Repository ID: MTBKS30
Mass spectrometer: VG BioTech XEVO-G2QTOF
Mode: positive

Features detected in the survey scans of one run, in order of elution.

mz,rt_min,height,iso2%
281.248,11.25,2.1e2,-
469.251,11.25,1.7e2,-
142.097,11.26,2.4e2,-
129.111,11.26,2.3e2,-
212.127,11.26,2.1e2,-
615.386,11.26,1.7e2,-
608.270,11.26,1.4e2,-
282.229,11.26,1.3e2,-
140.103,11.28,2.1e2,-
283.266,11.28,2.0e2,-
191.958,11.29,2.4e2,-
635.418,11.29,2.0e2,-
540.441,11.29,2.0e2,-
235.131,11.29,1.4e2,-
195.123,11.29,1.3e2,-
143.125,11.31,5.0e2,-
198.149,11.31,3.7e2,-
594.273,11.31,3.3e2,-
289.143,11.31,2.6e2,-
509.228,11.32,2.0e2,-
231.099,11.32,1.7e2,-
365.178,11.32,1.4e2,-
504.295,11.36,2.4e2,-
507.216,11.36,2.1e2,-
227.188,11.36,1.5e2,-
124.110,11.36,1.4e2,-
526.254,11.36,1.3e2,-
236.142,11.37,2.8e2,-
275.126,11.37,1.7e2,-
363.148,11.37,1.6e2,-
532.318,11.37,1.5e2,-
365.172,11.39,1.9e2,-
233.077,11.43,2.4e2,-
124.086,11.47,5.1e2,-
335.205,11.47,2.3e2,-
200.126,11.47,1.9e2,-
509.234,11.47,1.8e2,-
610.187,11.47,1.6e2,-
235.135,11.47,1.4e2,-
104.104,11.49,4.0e2,-
338.330,11.49,2.5e2,-
349.182,11.49,1.9e2,-
284.335,11.49,1.5e2,-
167.034,11.51,4.5e2,-
501.841,11.51,3.8e2,-
524.351,11.51,2.4e2,-
381.165,11.51,2.2e2,-
986.617,11.51,1.7e2,-
876.669,11.52,4.0e2,-
1029.685,11.52,3.5e2,-
479.823,11.52,3.4e2,-
171.148,11.52,3.1e2,-
231.095,11.52,2.7e2,-
351.200,11.52,2.4e2,-
493.322,11.52,2.3e2,-
527.236,11.52,1.7e2,-
512.799,11.54,4.6e2,-
899.599,11.54,4.3e2,-
409.266,11.54,3.7e2,-
876.649,11.54,3.5e2,-
335.191,11.54,2.7e2,-
479.813,11.54,2.5e2,-
832.624,11.54,2.3e2,-
556.323,11.54,1.8e2,-
631.104,11.54,1.6e2,-
184.986,11.54,1.5e2,-
534.299,11.55,1.6e2,-
413.174,11.55,1.5e2,-
675.460,11.55,1.4e2,-
656.538,11.57,4.8e2,-
744.582,11.57,4.5e2,-
788.597,11.57,3.1e2,-
502.338,11.57,2.7e2,-
231.101,11.57,2.3e2,-
656.526,11.61,4.4e2,-
679.348,11.61,3.7e2,-
367.186,11.61,2.6e2,-
458.327,11.61,2.3e2,-
512.312,11.63,4.7e2,-
524.451,11.63,3.8e2,-
526.229,11.63,3.3e2,-
634.421,11.63,2.7e2,-
234.962,11.63,2.2e2,-
464.428,11.63,2.2e2,-
202.185,11.63,2.1e2,-
508.461,11.63,1.9e2,-
645.247,11.63,1.9e2,-
202.175,11.63,1.7e2,-
941.601,11.64,4.7e2,-
661.427,11.64,1.9e2,-
678.447,11.64,1.8e2,-
70.065,11.64,1.7e2,-
724.472,11.64,1.3e2,-
413.304,11.66,5.4e2,-
898.621,11.66,3.6e2,-
700.551,11.66,3.1e2,-
338.340,11.66,2.9e2,-
415.193,11.66,1.5e2,-
203.183,11.66,1.4e2,-
463.398,11.66,1.2e2,-
568.484,11.67,3.0e2,-
534.317,11.67,2.0e2,-
212.129,11.67,2.0e2,-
422.308,11.67,1.4e2,-
541.220,11.67,1.4e2,-
129.106,11.67,1.3e2,-
254.158,11.68,2.9e2,-
363.154,11.68,2.4e2,-
383.184,11.68,1.5e2,-
877.656,11.68,1.4e2,-
349.172,11.69,3.6e2,-
153.142,11.69,2.2e2,-
122.921,11.69,1.9e2,-
606.291,11.69,1.8e2,-
767.521,11.69,1.8e2,-
335.208,11.69,1.7e2,-
251.189,11.69,1.3e2,-
589.419,11.70,4.6e2,-
351.193,11.70,3.5e2,-
200.128,11.70,3.3e2,-
367.179,11.70,3.0e2,-
231.097,11.70,2.2e2,-
355.415,11.70,2.0e2,-
855.577,11.70,1.4e2,-
319.117,11.70,1.3e2,-
367.190,11.74,3.7e2,-
135.080,11.74,2.2e2,-
140.111,11.74,1.8e2,-
227.180,11.74,1.3e2,-
427.165,11.74,1.3e2,-
419.311,11.75,5.3e2,-
236.146,11.75,2.5e2,-
86.080,11.75,1.8e2,-
638.405,11.75,1.4e2,-
321.127,11.75,1.4e2,-
457.276,11.76,5.5e2,-
235.182,11.76,2.8e2,-
381.173,11.76,2.5e2,-
187.124,11.76,2.0e2,-
351.187,11.77,2.8e2,-
170.093,11.77,2.0e2,-
149.025,11.77,1.5e2,-
284.327,11.77,1.3e2,-
124.087,11.79,4.2e2,-
254.151,11.79,2.9e2,-
353.214,11.79,2.6e2,-
363.159,11.79,2.3e2,-
129.110,11.79,2.2e2,-
70.066,11.79,1.8e2,-
207.155,11.79,1.7e2,-
509.230,11.79,1.5e2,-
158.157,11.79,1.3e2,-
565.132,11.79,1.3e2,-
191.956,11.79,1.3e2,-
349.179,11.80,3.9e2,-
637.420,11.80,2.4e2,-
353.206,11.80,2.1e2,-
338.344,11.80,1.5e2,-
184.130,11.80,1.4e2,-
897.605,11.80,1.3e2,-
546.397,11.80,1.3e2,-
171.149,11.81,4.1e2,-
721.484,11.81,3.0e2,-
365.153,11.81,1.8e2,-
59.060,11.81,1.3e2,-
335.202,11.82,3.9e2,-
765.498,11.82,1.8e2,-
471.281,11.82,1.5e2,-
202.178,11.83,5.4e2,-
184.135,11.83,2.8e2,-
136.023,11.83,2.3e2,-
246.121,11.83,1.5e2,-
365.173,11.87,4.0e2,-
234.965,11.87,2.2e2,-
284.335,11.87,1.9e2,-
277.105,11.87,1.8e2,-
526.228,11.88,2.9e2,-
814.479,11.88,2.8e2,-
565.146,11.89,1.6e2,-
792.562,11.89,1.6e2,-
241.163,11.89,1.3e2,-
429.249,11.91,2.4e2,-
122.926,11.91,2.0e2,-
142.098,11.91,1.6e2,-
413.185,11.91,1.3e2,-
969.663,11.92,5.1e2,-
482.293,11.92,2.9e2,-
814.514,11.92,2.3e2,-
527.230,11.92,1.8e2,-
1013.658,11.93,4.6e2,23
527.819,11.93,1.7e2,-
548.330,11.94,5.4e2,-
231.101,11.94,4.2e2,-
515.854,11.94,3.6e2,-
236.959,11.94,2.7e2,-
493.841,11.94,2.4e2,-
1013.677,11.96,4.3e2,-
970.666,11.96,3.2e2,-
233.078,11.96,2.5e2,-
816.639,11.96,1.8e2,-
570.340,11.97,2.2e2,-
284.330,11.97,1.9e2,-
538.365,11.97,1.6e2,-
927.603,11.97,1.4e2,-
589.402,11.97,1.3e2,-
349.175,12.00,4.1e2,-
927.641,12.00,2.5e2,-
728.582,12.00,2.0e2,-
122.922,12.00,2.0e2,-
242.290,12.00,1.4e2,-
202.181,12.01,4.2e2,-
728.597,12.01,3.2e2,-
860.670,12.01,2.4e2,-
1014.653,12.01,2.0e2,-
184.132,12.01,1.9e2,-
504.793,12.01,1.6e2,-
707.499,12.01,1.4e2,-
103.129,12.01,1.4e2,-
1057.702,12.01,1.3e2,-
662.470,12.03,3.8e2,-
684.571,12.03,3.2e2,-
549.332,12.03,3.2e2,-
537.869,12.03,2.9e2,-
596.504,12.03,2.7e2,-
618.440,12.03,2.4e2,-
795.551,12.03,2.3e2,-
772.608,12.03,2.0e2,-
772.635,12.03,1.5e2,-
354.408,12.04,5.0e2,-
335.198,12.04,4.4e2,-
640.534,12.04,3.5e2,-
706.484,12.04,2.7e2,-
391.288,12.04,1.7e2,-
751.518,12.04,1.6e2,-
379.149,12.04,1.4e2,-
236.959,12.05,3.7e2,-
882.612,12.05,3.5e2,-
661.448,12.05,3.3e2,-
242.284,12.05,2.9e2,-
750.524,12.05,2.9e2,-
925.638,12.05,2.5e2,-
552.479,12.05,2.1e2,-
187.127,12.05,1.7e2,-
59.061,12.05,1.5e2,-
429.238,12.05,1.4e2,-
706.504,12.06,3.3e2,-
574.413,12.06,2.6e2,-
331.153,12.06,1.8e2,-
749.543,12.06,1.7e2,-
135.079,12.06,1.6e2,-
235.138,12.06,1.4e2,-
236.964,12.07,2.5e2,-
170.097,12.07,1.8e2,-
102.075,12.07,1.5e2,-
367.184,12.08,3.3e2,-
485.348,12.08,2.2e2,-
70.065,12.08,1.7e2,-
375.214,12.08,1.6e2,-
838.593,12.08,1.5e2,-
441.329,12.09,3.6e2,-
504.299,12.09,2.9e2,-
111.090,12.09,1.7e2,-
383.182,12.09,1.3e2,-
365.170,12.10,2.9e2,-
246.120,12.10,1.7e2,-
565.158,12.10,1.3e2,-
525.230,12.14,5.1e2,-
427.376,12.14,3.2e2,-
381.170,12.14,2.1e2,-
338.347,12.14,2.0e2,-
236.147,12.14,1.8e2,-
427.380,12.15,4.3e2,-
182.189,12.15,3.2e2,-
428.381,12.15,2.2e2,-
143.120,12.15,2.1e2,-
227.180,12.15,1.5e2,-
191.961,12.15,1.3e2,-
349.130,12.15,1.3e2,-
413.176,12.15,1.3e2,-
353.205,12.16,3.5e2,-
367.191,12.16,3.5e2,-
235.183,12.16,2.4e2,-
240.163,12.17,3.9e2,-
338.336,12.17,2.0e2,-
277.110,12.17,1.7e2,-
112.086,12.18,3.7e2,-
122.922,12.18,2.3e2,-
366.175,12.18,1.4e2,-
365.179,12.19,1.4e2,-
399.203,12.19,1.3e2,-
242.284,12.20,2.9e2,-
353.210,12.20,2.4e2,-
273.163,12.20,1.5e2,-
367.185,12.23,3.4e2,-
198.148,12.23,2.4e2,-
381.166,12.23,1.7e2,-
321.133,12.23,1.6e2,-
331.152,12.23,1.4e2,-
363.158,12.24,2.1e2,-
351.196,12.27,3.1e2,-
200.128,12.27,2.1e2,-
140.106,12.27,1.5e2,-
139.916,12.27,1.4e2,-
187.123,12.27,1.4e2,-
335.196,12.28,3.8e2,-
254.150,12.28,3.0e2,-
317.129,12.28,1.3e2,-
202.180,12.29,4.5e2,-
135.078,12.29,1.6e2,-
355.414,12.29,1.5e2,-
240.158,12.31,4.8e2,-
236.141,12.31,2.8e2,-
136.023,12.31,1.5e2,-
171.151,12.32,3.6e2,-
347.185,12.32,2.4e2,-
275.122,12.32,2.4e2,-
279.095,12.32,2.0e2,-
212.164,12.32,1.7e2,-
284.333,12.32,1.4e2,-
124.112,12.32,1.3e2,-
237.145,12.32,1.3e2,-
525.224,12.33,5.8e2,-
142.096,12.33,1.8e2,-
182.192,12.34,3.0e2,-
122.925,12.34,1.8e2,-
338.339,12.34,1.5e2,-
156.137,12.34,1.3e2,-
251.187,12.34,1.3e2,-
242.282,12.35,2.0e2,-
369.199,12.35,1.5e2,-
321.141,12.35,1.3e2,-
236.962,12.40,4.2e2,-
184.132,12.41,2.5e2,-
129.064,12.41,1.4e2,-
235.179,12.42,2.9e2,-
212.126,12.42,2.0e2,-
187.127,12.42,1.8e2,-
191.960,12.42,1.3e2,-
335.193,12.43,4.9e2,-
200.133,12.43,2.2e2,-
189.958,12.44,3.0e2,-
353.212,12.44,1.4e2,-
525.214,12.45,3.5e2,-
207.162,12.45,2.1e2,-
349.167,12.45,1.7e2,-
273.169,12.45,1.7e2,-
536.161,12.47,5.4e2,-
367.180,12.47,2.3e2,-
541.227,12.47,1.6e2,-
170.098,12.47,1.5e2,-
569.374,12.48,3.2e2,-
355.409,12.48,2.3e2,-
207.157,12.48,2.1e2,-
731.138,12.48,1.3e2,-
558.095,12.49,5.1e2,-
429.244,12.49,2.0e2,-
351.194,12.50,2.8e2,-
354.400,12.50,2.0e2,-
457.332,12.50,1.4e2,-
365.173,12.53,2.9e2,-
251.185,12.53,1.9e2,-
284.334,12.53,1.9e2,-
124.086,12.55,3.8e2,-
337.216,12.55,1.7e2,-
212.131,12.55,1.6e2,-
391.284,12.55,1.4e2,-
86.075,12.55,1.4e2,-
149.023,12.55,1.3e2,-
526.232,12.56,1.8e2,-
171.148,12.57,3.3e2,-
242.287,12.57,2.0e2,-
189.958,12.57,1.8e2,-
122.923,12.57,1.6e2,-
139.912,12.57,1.4e2,-
381.164,12.57,1.3e2,-
146.981,12.58,5.7e2,-
130.158,12.58,5.3e2,-
557.087,12.58,4.0e2,-
347.181,12.58,3.1e2,-
187.123,12.58,2.2e2,-
129.068,12.58,1.7e2,-
519.291,12.58,1.4e2,-
349.177,12.59,4.4e2,-
525.234,12.59,2.8e2,-
182.189,12.59,2.7e2,-
170.095,12.59,1.4e2,-
236.963,12.60,3.8e2,-
184.132,12.60,3.3e2,-
353.210,12.60,3.0e2,-
235.183,12.60,2.4e2,-
351.187,12.62,2.2e2,-
105.110,12.62,1.3e2,-
227.184,12.63,2.9e2,-
381.166,12.63,1.6e2,-
229.144,12.67,1.6e2,-
525.222,12.68,4.3e2,-
200.127,12.68,1.9e2,-
207.163,12.68,1.5e2,-
171.151,12.69,2.7e2,-
234.968,12.69,2.7e2,-
